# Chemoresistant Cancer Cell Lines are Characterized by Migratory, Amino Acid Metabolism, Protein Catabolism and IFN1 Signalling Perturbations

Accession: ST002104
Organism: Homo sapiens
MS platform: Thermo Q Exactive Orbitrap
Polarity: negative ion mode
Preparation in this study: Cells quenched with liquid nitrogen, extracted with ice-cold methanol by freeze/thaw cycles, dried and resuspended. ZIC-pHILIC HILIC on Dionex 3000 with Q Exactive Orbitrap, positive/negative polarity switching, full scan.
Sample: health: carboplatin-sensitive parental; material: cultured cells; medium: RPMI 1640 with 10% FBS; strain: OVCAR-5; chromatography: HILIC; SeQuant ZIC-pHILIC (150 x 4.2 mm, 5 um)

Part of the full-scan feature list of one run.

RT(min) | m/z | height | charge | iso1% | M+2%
8.29 | 203.8140 | 4.7e5 | - | - | -
8.29 | 281.0624 | 3.2e5 | - | - | -
8.29 | 292.7327 | 2.5e5 | - | - | -
8.29 | 414.0255 | 2.5e5 | - | - | -
8.29 | 588.2027 | 2.3e5 | - | - | -
8.30 | 139.0068 | 3.2e5 | - | - | -
8.33 | 218.0667 | 1.3e6 | - | - | -
8.33 | 465.1800 | 6.9e5 | - | - | -
8.33 | 203.8083 | 2.3e5 | - | - | -
8.35 | 111.0197 | 1.0e6 | - | - | -
8.35 | 203.7982 | 2.4e5 | - | - | -
8.36 | 103.0398 | 1.1e6 | - | - | -
8.36 | 205.8479 | 4.4e5 | - | - | -
8.36 | 394.6600 | 2.6e5 | - | - | -
8.38 | 179.0347 | 5.2e5 | - | - | -
8.41 | 218.5629 | 4.6e5 | - | - | -
8.41 | 232.8511 | 2.7e5 | - | - | -
8.41 | 589.1984 | 2.3e5 | - | - | -
8.42 | 189.0336 | 1.3e6 | - | - | -
8.42 | 134.0608 | 5.5e5 | - | - | -
8.44 | 160.0612 | 1.5e6 | - | - | -
8.45 | 672.4358 | 6.3e5 | 1 | 43 | -
8.47 | 179.0540 | 2.0e6 | - | - | -
8.47 | 438.1333 | 6.5e5 | 1 | 25 | -
8.48 | 205.8577 | 3.1e5 | - | - | -
8.48 | 240.0855 | 2.4e5 | - | - | -
8.50 | 316.0009 | 8.6e5 | - | - | -
8.50 | 205.8161 | 4.5e5 | - | - | -
8.50 | 205.7987 | 3.0e5 | - | - | -
8.50 | 203.8019 | 2.8e5 | - | - | -
8.50 | 146.0819 | 2.5e5 | - | - | -
8.53 | 205.8479 | 4.4e5 | - | - | -
8.54 | 281.0985 | 1.8e6 | 1 | 13 | -
8.54 | 437.2131 | 1.8e6 | 1 | 23 | 12
8.54 | 294.7991 | 4.0e5 | - | - | -
8.57 | 222.0966 | 3.9e5 | - | - | -
8.59 | 570.2116 | 2.2e6 | 1 | 30 | 38
8.60 | 96.9695 | 7.2e5 | - | - | -
8.60 | 325.0430 | 3.5e5 | - | - | -
8.62 | 273.1241 | 8.4e5 | - | - | -
8.63 | 415.0206 | 1.2e6 | 1 | 19 | -
8.63 | 628.8626 | 5.4e5 | - | - | -
8.63 | 280.7950 | 4.7e5 | - | - | -
8.63 | 630.8598 | 3.9e5 | - | - | -
8.63 | 263.0981 | 3.2e5 | - | - | -
8.63 | 191.0193 | 3.1e5 | - | - | -
8.63 | 450.9971 | 2.5e5 | - | - | -
8.63 | 540.9328 | 2.3e5 | - | - | -
8.65 | 175.0470 | 1.8e6 | 2 | 18 | -
8.65 | 243.0800 | 8.8e5 | - | - | -
8.65 | 307.1484 | 6.5e5 | - | - | -
8.65 | 388.6956 | 2.9e5 | - | - | -
8.66 | 324.0355 | 4.9e5 | - | - | -
8.66 | 188.0623 | 4.6e5 | - | - | -
8.66 | 306.1038 | 4.2e5 | - | - | -
8.66 | 721.1412 | 3.8e5 | - | - | -
8.66 | 326.0338 | 3.4e5 | - | - | -
8.66 | 725.1912 | 2.9e5 | - | - | -
8.66 | 221.7889 | 2.5e5 | - | - | -
8.68 | 278.7968 | 2.5e6 | - | - | -
8.68 | 413.0228 | 2.0e6 | 1 | 19 | -
8.68 | 539.9304 | 7.1e5 | - | - | -
8.68 | 196.0724 | 6.6e5 | - | - | -
8.68 | 479.1591 | 3.4e5 | - | - | -
8.68 | 541.9271 | 3.2e5 | - | - | -
8.68 | 562.1888 | 3.0e5 | - | - | -
8.68 | 409.0045 | 2.4e5 | - | - | -
8.68 | 503.9540 | 2.4e5 | - | - | -
8.68 | 200.0022 | 2.3e5 | - | - | -
8.69 | 405.0102 | 9.4e5 | 1 | 27 | 70
8.69 | 803.4372 | 6.9e5 | 1 | 44 | -
8.69 | 537.9320 | 6.0e5 | 1 | 28 | -
8.69 | 117.0343 | 5.8e5 | - | - | -
8.69 | 137.0717 | 5.2e5 | - | - | -
8.69 | 87.0085 | 4.9e5 | - | - | -
8.69 | 414.0970 | 3.9e5 | - | - | -
8.69 | 626.8644 | 3.6e5 | - | - | -
8.69 | 170.9966 | 3.5e5 | - | - | -
8.69 | 448.9994 | 3.2e5 | - | - | -
8.69 | 473.8332 | 3.2e5 | - | - | -
8.71 | 153.0523 | 4.9e5 | - | - | -
8.71 | 369.0332 | 4.8e5 | - | - | -
8.71 | 431.0241 | 2.5e5 | - | - | -
8.73 | 371.0313 | 3.0e5 | - | - | -
8.74 | 373.0829 | 8.8e5 | - | - | -
8.74 | 195.0328 | 8.0e5 | - | - | -
8.74 | 292.7327 | 2.6e5 | - | - | -
8.82 | 205.8479 | 4.9e5 | - | - | -
8.83 | 205.8578 | 2.7e5 | - | - | -
8.85 | 144.0299 | 4.1e5 | - | - | -
8.85 | 205.8056 | 2.7e5 | - | - | -
8.89 | 242.0122 | 2.7e5 | - | - | -
8.89 | 133.0503 | 2.6e5 | - | - | -
8.92 | 203.8081 | 2.4e5 | - | - | -
8.94 | 98.9335 | 1.5e6 | - | - | -
8.94 | 203.8185 | 3.6e5 | - | - | -
8.94 | 288.1562 | 2.9e5 | - | - | -
8.94 | 244.8061 | 2.6e5 | - | - | -
8.95 | 147.0659 | 2.3e5 | - | - | -
8.97 | 237.8385 | 4.0e5 | - | - | -
8.97 | 404.7049 | 2.5e5 | - | - | -
8.98 | 288.1087 | 6.5e5 | - | - | -
8.98 | 176.8674 | 5.4e5 | - | - | -
8.98 | 406.7033 | 5.2e5 | - | - | -
8.98 | 137.9078 | 4.8e5 | - | - | -
8.98 | 205.8667 | 4.6e5 | - | - | -
8.98 | 194.0453 | 3.3e5 | - | - | -
9.00 | 146.9080 | 6.6e5 | - | - | -
9.00 | 408.7013 | 3.2e5 | - | - | -
9.00 | 148.9062 | 2.9e5 | - | - | -
9.00 | 246.8040 | 2.6e5 | - | - | -
9.03 | 144.0663 | 1.9e6 | - | - | -
9.03 | 226.8403 | 1.3e6 | - | - | -
9.03 | 317.7709 | 1.1e6 | - | - | -
9.03 | 315.7729 | 8.5e5 | - | - | -
9.03 | 319.7691 | 5.2e5 | - | - | -
9.03 | 296.0995 | 2.9e5 | - | - | -
9.04 | 89.0242 | 1.8e6 | - | - | -
9.04 | 98.9335 | 1.8e6 | - | - | -
9.04 | 228.8385 | 1.0e6 | - | - | -
9.04 | 194.8339 | 4.8e5 | - | - | -
9.04 | 203.8019 | 3.1e5 | - | - | -
9.04 | 230.8362 | 2.8e5 | - | - | -
9.04 | 88.0402 | 2.8e5 | - | - | -
9.07 | 235.8405 | 3.1e5 | - | - | -
9.07 | 143.9186 | 2.9e5 | - | - | -
9.07 | 139.9060 | 2.5e5 | - | - | -
9.09 | 141.9204 | 6.6e5 | - | - | -
9.09 | 178.8656 | 4.2e5 | - | - | -
9.09 | 298.1893 | 2.4e5 | - | - | -
9.10 | 196.8317 | 5.2e5 | - | - | -
9.10 | 230.8530 | 2.6e5 | - | - | -
9.10 | 433.1394 | 2.5e5 | - | - | -
9.12 | 232.8512 | 2.7e5 | - | - | -
9.14 | 159.8865 | 1.1e6 | - | - | -
9.14 | 190.0716 | 9.3e5 | - | - | -
9.14 | 392.6626 | 3.5e5 | - | - | -
9.14 | 259.7824 | 3.0e5 | - | - | -
9.14 | 292.8007 | 2.6e5 | - | - | -
9.14 | 257.7848 | 2.5e5 | - | - | -
9.15 | 161.8843 | 7.3e5 | - | - | -
9.17 | 205.7957 | 2.4e5 | - | - | -
9.18 | 290.0126 | 2.4e5 | - | - | -
9.20 | 185.1052 | 7.5e5 | - | - | -
9.26 | 142.0506 | 6.9e5 | - | - | -
9.27 | 300.7581 | 1.0e6 | - | - | -
9.27 | 216.0872 | 5.5e5 | - | - | -
9.27 | 190.0175 | 4.7e5 | - | - | -
9.27 | 110.9755 | 3.0e5 | - | - | -
9.27 | 229.7903 | 2.7e5 | - | - | -
9.29 | 191.9836 | 2.6e6 | - | - | -
9.29 | 618.3522 | 1.1e6 | 1 | 33 | -
9.29 | 193.9817 | 1.1e6 | - | - | -
9.29 | 309.8458 | 6.0e5 | - | - | -
9.30 | 307.8481 | 3.8e5 | - | - | -
9.30 | 311.8432 | 3.4e5 | - | - | -
9.30 | 231.9760 | 2.5e5 | - | - | -
9.32 | 211.9473 | 6.6e5 | - | - | -
9.33 | 209.9494 | 7.8e5 | - | - | -
9.33 | 287.0317 | 6.3e5 | - | - | -
9.33 | 563.3105 | 5.0e5 | 1 | 34 | -
9.33 | 200.9838 | 4.5e5 | - | - | -
9.33 | 487.3044 | 3.4e5 | - | - | -
9.33 | 289.0303 | 2.6e5 | - | - | -
9.35 | 271.9159 | 2.8e5 | - | - | -
9.35 | 298.8820 | 2.4e5 | - | - | -
9.36 | 452.3313 | 8.8e5 | - | - | -
9.36 | 100.9853 | 7.0e5 | - | - | -
9.38 | 167.0574 | 3.0e5 | - | - | -
9.39 | 294.7296 | 3.1e5 | - | - | -
9.41 | 280.9460 | 2.4e5 | - | - | -
9.41 | 296.7278 | 2.4e5 | - | - | -
9.42 | 186.8714 | 2.4e5 | - | - | -
9.44 | 214.7975 | 2.3e6 | - | - | -
9.44 | 205.8116 | 6.0e5 | - | - | -
9.44 | 89.0178 | 3.9e5 | - | - | -
9.44 | 194.8337 | 3.8e5 | - | - | -
9.44 | 301.7323 | 3.6e5 | - | - | -
9.44 | 332.6592 | 3.3e5 | - | - | -
9.44 | 203.8079 | 3.2e5 | - | - | -
9.44 | 205.8054 | 3.2e5 | - | - | -
9.44 | 137.9535 | 2.6e5 | - | - | -
9.45 | 278.9485 | 3.5e5 | - | - | -
9.45 | 205.7938 | 2.6e5 | - | - | -
9.47 | 203.8678 | 5.1e5 | - | - | -
9.47 | 205.8657 | 4.7e5 | - | - | -
9.47 | 141.9204 | 4.2e5 | - | - | -
9.47 | 143.9186 | 2.4e5 | - | - | -
9.50 | 216.7950 | 1.4e6 | - | - | -
9.50 | 103.0398 | 1.1e6 | - | - | -
9.50 | 205.8519 | 6.0e5 | - | - | -
9.50 | 203.8537 | 4.8e5 | - | - | -
9.50 | 292.1399 | 4.7e5 | - | - | -
9.50 | 218.7927 | 4.6e5 | - | - | -
9.50 | 196.8316 | 4.4e5 | - | - | -
9.50 | 394.6601 | 3.4e5 | - | - | -
9.50 | 196.0280 | 2.7e5 | - | - | -
9.51 | 204.8381 | 8.5e5 | - | - | -
9.51 | 303.7302 | 6.7e5 | - | - | -
9.51 | 208.8332 | 4.1e5 | - | - | -
